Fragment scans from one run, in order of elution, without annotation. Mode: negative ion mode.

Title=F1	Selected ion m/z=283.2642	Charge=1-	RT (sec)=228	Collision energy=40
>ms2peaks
283.2642 <100>;
283.3376 <1>
//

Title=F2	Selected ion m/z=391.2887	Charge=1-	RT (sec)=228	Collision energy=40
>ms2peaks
59.0125 <100>;
247.0673 <1>;
301.7796 <5>;
308.9615 <1>;
331.2667 <2>
//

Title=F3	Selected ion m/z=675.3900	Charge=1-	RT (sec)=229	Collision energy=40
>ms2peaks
51.2936 <4>;
59.0089 <4>;
61.9871 <100>;
114.3462 <4>;
165.7053 <4>;
301.7869 <23>
//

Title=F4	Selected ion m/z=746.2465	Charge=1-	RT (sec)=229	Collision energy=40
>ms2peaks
59.0129 <4>;
61.9872 <9>;
189.1062 <4>;
198.2466 <4>;
269.7195 <4>;
301.7697 <9>;
301.8098 <6>;
305.9014 <4>;
311.2955 <100>;
633.7915 <4>;
636.2784 <88>
//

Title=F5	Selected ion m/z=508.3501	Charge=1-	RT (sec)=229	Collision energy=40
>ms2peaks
59.0130 <19>;
61.9871 <100>;
301.7737 <32>;
301.8131 <29>
//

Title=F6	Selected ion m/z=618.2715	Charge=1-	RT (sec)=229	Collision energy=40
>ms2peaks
68.9944 <100>;
112.9845 <96>;
129.1170 <14>;
301.8138 <17>;
616.1326 <14>
//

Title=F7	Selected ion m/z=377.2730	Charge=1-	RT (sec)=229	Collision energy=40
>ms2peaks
91.0852 <26>;
236.1118 <27>;
298.1776 <30>;
301.7896 <100>
//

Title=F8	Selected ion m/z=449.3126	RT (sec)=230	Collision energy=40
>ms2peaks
83.8988 <45>;
152.9962 <53>;
213.7679 <50>;
253.2173 <100>;
281.2499 <90>;
301.7926 <90>
//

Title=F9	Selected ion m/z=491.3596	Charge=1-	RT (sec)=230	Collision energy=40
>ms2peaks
52.0528 <33>;
111.0076 <32>;
123.9149 <33>;
203.2211 <34>;
301.7699 <88>;
301.8115 <100>;
431.2436 <36>;
454.6966 <38>
//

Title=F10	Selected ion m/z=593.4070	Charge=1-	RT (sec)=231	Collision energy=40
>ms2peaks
239.9669 <52>;
301.7883 <100>;
375.0839 <60>;
408.7681 <53>
//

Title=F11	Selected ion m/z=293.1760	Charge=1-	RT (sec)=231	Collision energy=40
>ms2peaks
71.0127 <6>;
96.9591 <16>;
136.0885 <20>;
164.0829 <4>;
177.0918 <6>;
192.1154 <18>;
193.1593 <46>;
205.1230 <5>;
220.1466 <47>;
221.1545 <100>;
236.1053 <62>;
249.1857 <14>;
293.1772 <49>
//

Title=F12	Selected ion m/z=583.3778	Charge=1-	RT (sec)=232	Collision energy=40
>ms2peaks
93.0638 <34>;
165.8241 <29>;
215.2702 <36>;
301.8036 <100>;
391.2319 <43>;
428.5198 <33>;
450.1607 <30>
//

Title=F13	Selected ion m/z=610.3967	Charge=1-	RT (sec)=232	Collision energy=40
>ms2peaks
61.9870 <100>;
84.9996 <5>;
93.9982 <5>;
301.7910 <13>;
454.9431 <6>
//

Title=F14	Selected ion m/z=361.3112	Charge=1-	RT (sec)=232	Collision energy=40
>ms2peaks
61.9873 <3>;
69.9621 <3>;
142.9893 <3>;
177.1962 <3>;
198.8168 <3>;
301.8010 <4>;
361.3114 <100>
//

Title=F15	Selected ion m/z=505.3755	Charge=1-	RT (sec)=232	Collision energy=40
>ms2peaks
59.0125 <100>;
97.0367 <3>;
142.0182 <3>;
207.0398 <3>;
301.8008 <5>;
445.3542 <6>
//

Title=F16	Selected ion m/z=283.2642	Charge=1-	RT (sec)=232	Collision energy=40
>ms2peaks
265.2542 <1>;
283.2641 <100>
//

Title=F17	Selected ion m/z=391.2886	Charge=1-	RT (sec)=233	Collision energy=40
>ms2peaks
59.0126 <100>;
141.8911 <1>;
290.3182 <2>;
301.7769 <4>
//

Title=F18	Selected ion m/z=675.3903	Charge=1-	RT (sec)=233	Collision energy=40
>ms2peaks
61.9870 <100>;
120.0500 <4>;
138.9842 <4>;
153.1931 <5>;
158.0627 <5>;
301.8027 <9>;
513.7950 <5>
//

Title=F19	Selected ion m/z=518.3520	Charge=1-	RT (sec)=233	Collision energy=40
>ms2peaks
120.8393 <9>;
121.9543 <65>;
194.1318 <10>;
301.7872 <40>;
367.3573 <62>;
395.9502 <11>;
518.3494 <100>
//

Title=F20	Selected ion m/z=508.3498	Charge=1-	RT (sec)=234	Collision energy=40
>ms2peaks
59.0128 <22>;
61.9870 <100>;
63.9900 <13>;
301.7759 <22>;
301.8088 <18>;
489.7336 <16>
//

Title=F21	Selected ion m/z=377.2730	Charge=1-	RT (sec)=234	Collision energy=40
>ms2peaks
69.9952 <38>;
79.1139 <38>;
301.7742 <100>;
301.8137 <88>;
342.7448 <38>
//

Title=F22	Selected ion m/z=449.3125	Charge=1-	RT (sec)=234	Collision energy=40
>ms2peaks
67.6870 <45>;
110.2383 <56>;
150.3518 <43>;
216.5276 <52>;
301.7779 <100>
//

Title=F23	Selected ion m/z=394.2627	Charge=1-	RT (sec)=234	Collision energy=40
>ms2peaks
59.0129 <12>;
61.9870 <100>;
107.8511 <9>;
141.8293 <10>;
281.0320 <10>;
301.7724 <28>;
301.8136 <22>
//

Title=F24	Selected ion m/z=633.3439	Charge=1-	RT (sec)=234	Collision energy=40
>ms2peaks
61.9871 <100>;
166.9829 <5>;
301.7868 <7>;
385.4324 <5>;
603.5251 <5>
//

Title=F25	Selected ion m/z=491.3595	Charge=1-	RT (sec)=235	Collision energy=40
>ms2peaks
92.1269 <69>;
100.0795 <70>;
117.0176 <78>;
128.8847 <67>;
224.7442 <80>;
301.8069 <100>;
328.3103 <70>;
419.8689 <72>
//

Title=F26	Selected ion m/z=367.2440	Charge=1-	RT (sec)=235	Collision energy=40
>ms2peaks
243.8772 <86>;
276.0612 <75>;
301.7804 <100>
//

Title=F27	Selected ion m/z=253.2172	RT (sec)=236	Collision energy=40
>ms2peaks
128.1621 <1>;
253.2172 <100>
//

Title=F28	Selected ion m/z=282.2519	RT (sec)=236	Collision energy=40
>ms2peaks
51.1275 <2>;
59.7500 <2>;
77.3020 <2>;
92.9186 <3>;
205.5632 <3>;
266.1083 <3>;
282.2519 <100>
//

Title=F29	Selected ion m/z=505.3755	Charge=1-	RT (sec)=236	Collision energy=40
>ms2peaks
59.0125 <100>;
104.9983 <3>;
205.2424 <3>;
301.7914 <6>;
331.2711 <3>;
445.3546 <9>
//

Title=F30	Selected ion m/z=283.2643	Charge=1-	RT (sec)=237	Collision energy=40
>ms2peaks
283.2640 <100>;
283.3402 <1>
//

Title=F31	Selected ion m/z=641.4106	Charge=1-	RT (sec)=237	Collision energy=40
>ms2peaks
78.9580 <20>;
79.9561 <33>;
96.9589 <59>;
152.9960 <17>;
311.8610 <14>;
533.3330 <15>;
641.4127 <100>
//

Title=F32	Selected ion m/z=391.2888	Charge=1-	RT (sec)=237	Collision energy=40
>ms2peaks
59.0125 <100>;
86.0224 <1>;
131.1765 <1>;
301.8063 <5>;
307.0184 <1>;
331.2649 <2>
//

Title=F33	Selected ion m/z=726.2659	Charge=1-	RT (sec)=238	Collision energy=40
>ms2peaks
61.9872 <24>;
68.9944 <55>;
112.9846 <56>;
117.8355 <27>;
157.8880 <27>;
166.7953 <28>;
168.9888 <100>;
212.9795 <46>;
284.2594 <88>;
301.7807 <94>;
506.6042 <24>
//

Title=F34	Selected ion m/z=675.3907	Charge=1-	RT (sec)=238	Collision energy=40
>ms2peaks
60.9395 <4>;
61.9870 <100>;
97.9977 <4>;
301.7986 <20>;
301.9386 <5>;
315.1409 <5>;
516.4751 <4>;
539.3970 <5>
//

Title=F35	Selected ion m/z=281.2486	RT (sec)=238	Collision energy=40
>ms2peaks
70.3104 <1>;
281.2485 <100>
//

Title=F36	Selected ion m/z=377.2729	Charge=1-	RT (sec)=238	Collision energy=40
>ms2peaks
71.8655 <20>;
94.7808 <22>;
106.3890 <20>;
110.9429 <27>;
301.8005 <100>
//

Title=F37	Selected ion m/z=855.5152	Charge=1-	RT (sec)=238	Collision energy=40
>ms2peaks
78.9579 <67>;
96.9687 <11>;
103.1331 <11>;
108.1405 <9>;
152.9954 <28>;
241.0122 <31>;
253.2181 <19>;
279.2317 <17>;
283.2417 <17>;
287.1231 <11>;
301.7858 <28>;
303.2316 <11>;
316.2584 <11>;
317.2482 <100>;
327.2329 <58>;
855.5088 <84>
//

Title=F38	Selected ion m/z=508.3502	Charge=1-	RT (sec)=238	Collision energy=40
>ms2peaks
61.9871 <100>;
66.0776 <14>;
86.0224 <14>;
164.9917 <16>;
166.8787 <13>;
177.2184 <15>;
301.7814 <20>;
336.9225 <16>;
336.9882 <14>
//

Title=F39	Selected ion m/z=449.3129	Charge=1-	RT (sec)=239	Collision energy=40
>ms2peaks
59.9564 <26>;
301.7747 <100>;
327.8350 <40>;
334.1582 <32>
//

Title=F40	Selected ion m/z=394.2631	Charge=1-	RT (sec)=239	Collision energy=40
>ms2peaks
61.9869 <100>;
92.0206 <16>;
257.1877 <15>;
301.8046 <19>
//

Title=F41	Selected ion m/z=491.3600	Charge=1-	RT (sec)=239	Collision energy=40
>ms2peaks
97.9208 <32>;
107.0451 <42>;
167.8311 <36>;
214.2213 <38>;
301.7716 <100>;
301.8133 <95>;
382.3007 <44>;
389.9312 <36>
//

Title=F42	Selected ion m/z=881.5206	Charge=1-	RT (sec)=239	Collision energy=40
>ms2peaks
78.9580 <55>;
82.9391 <15>;
96.9689 <14>;
241.0128 <21>;
279.2341 <42>;
301.7729 <28>;
301.8128 <29>;
716.4869 <16>;
881.5281 <100>
//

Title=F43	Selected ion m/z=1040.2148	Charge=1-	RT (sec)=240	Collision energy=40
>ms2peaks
189.8493 <20>;
301.7973 <100>;
326.1858 <19>;
376.3433 <19>;
389.4446 <19>;
639.7766 <18>
//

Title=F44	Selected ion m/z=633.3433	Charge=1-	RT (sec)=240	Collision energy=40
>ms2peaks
61.9871 <100>;
86.0214 <7>;
195.9852 <6>;
202.1522 <6>;
301.7975 <8>
//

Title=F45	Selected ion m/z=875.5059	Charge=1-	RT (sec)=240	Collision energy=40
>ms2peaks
65.0523 <26>;
159.9000 <25>;
255.2340 <100>;
282.9784 <29>;
301.7970 <38>;
327.2315 <46>;
382.1587 <29>;
538.3737 <30>;
640.0189 <24>;
697.7305 <27>;
793.5026 <94>
//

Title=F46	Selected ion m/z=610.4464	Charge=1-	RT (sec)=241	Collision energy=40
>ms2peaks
78.9578 <67>;
152.8540 <10>;
186.9488 <13>;
221.7548 <16>;
299.9809 <12>;
301.7722 <13>;
301.8084 <15>;
419.7087 <12>;
550.4241 <100>
//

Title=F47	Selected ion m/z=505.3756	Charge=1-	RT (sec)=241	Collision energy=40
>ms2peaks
56.9458 <2>;
59.0125 <100>;
147.0334 <2>;
284.8821 <2>;
301.7802 <3>;
331.2692 <5>;
445.3563 <6>;
449.3613 <3>
//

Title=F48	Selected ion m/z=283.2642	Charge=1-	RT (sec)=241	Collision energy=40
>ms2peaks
283.2642 <100>
//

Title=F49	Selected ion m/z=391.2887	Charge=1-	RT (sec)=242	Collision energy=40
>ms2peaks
59.0125 <100>;
167.7924 <1>;
301.7889 <8>;
313.2496 <1>;
331.2686 <3>;
331.7073 <1>;
367.8322 <2>
//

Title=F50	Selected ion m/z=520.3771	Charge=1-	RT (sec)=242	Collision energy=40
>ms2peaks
53.9146 <7>;
54.8945 <6>;
78.9579 <90>;
130.9126 <6>;
140.0113 <20>;
152.9957 <6>;
196.0377 <20>;
301.7960 <11>;
323.3320 <12>;
520.3776 <100>
//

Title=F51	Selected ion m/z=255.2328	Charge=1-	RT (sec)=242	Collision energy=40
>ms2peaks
255.1694 <1>;
255.2329 <100>;
255.3134 <1>
//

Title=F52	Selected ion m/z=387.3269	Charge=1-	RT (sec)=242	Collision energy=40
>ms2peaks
59.0126 <6>;
96.0328 <2>;
271.0403 <2>;
301.7699 <5>;
301.8120 <6>;
387.3271 <100>
//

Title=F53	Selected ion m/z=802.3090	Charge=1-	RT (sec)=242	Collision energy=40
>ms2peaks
61.9872 <3>;
73.9269 <3>;
96.9590 <100>;
130.0535 <3>;
149.9956 <3>;
217.7464 <3>;
233.0061 <3>;
301.7873 <4>;
359.9093 <3>;
394.8769 <3>;
576.5234 <3>
//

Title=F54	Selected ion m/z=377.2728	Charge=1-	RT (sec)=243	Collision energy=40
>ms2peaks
69.7918 <20>;
72.1864 <24>;
84.6611 <22>;
130.9527 <19>;
146.4235 <23>;
173.3728 <22>;
301.8033 <100>
//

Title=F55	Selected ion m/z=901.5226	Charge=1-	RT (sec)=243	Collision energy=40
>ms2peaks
117.9112 <10>;
152.9944 <13>;
275.7404 <11>;
277.8568 <11>;
281.2485 <100>;
283.2401 <14>;
301.7782 <38>;
327.2334 <56>;
819.5228 <94>
//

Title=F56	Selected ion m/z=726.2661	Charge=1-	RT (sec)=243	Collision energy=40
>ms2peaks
59.0126 <15>;
284.2591 <100>;
301.7738 <13>;
301.8067 <13>
//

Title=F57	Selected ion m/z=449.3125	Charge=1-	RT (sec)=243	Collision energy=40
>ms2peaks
50.0060 <17>;
116.9425 <18>;
151.9656 <20>;
301.7934 <100>
//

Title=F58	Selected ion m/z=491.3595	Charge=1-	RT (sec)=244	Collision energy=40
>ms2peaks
107.0277 <31>;
126.9808 <33>;
167.8132 <32>;
225.1599 <34>;
254.2643 <41>;
301.7884 <100>;
402.7281 <39>
//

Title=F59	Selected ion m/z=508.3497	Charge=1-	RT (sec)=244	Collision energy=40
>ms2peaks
59.0125 <26>;
61.9872 <100>;
177.8076 <20>;
301.7986 <94>;
450.1280 <20>
//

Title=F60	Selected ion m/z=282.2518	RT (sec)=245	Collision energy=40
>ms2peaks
59.9228 <3>;
79.9967 <2>;
217.8925 <2>;
242.8807 <2>;
282.2521 <100>
//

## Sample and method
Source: Homo sapiens; Rickettsia parkeri
Acquired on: Thermo Q Exactive HF hybrid Orbitrap
This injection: time: 4 days; strain: A549; material: A549 cells; treatment: Rickettsia parkeri infection
Title: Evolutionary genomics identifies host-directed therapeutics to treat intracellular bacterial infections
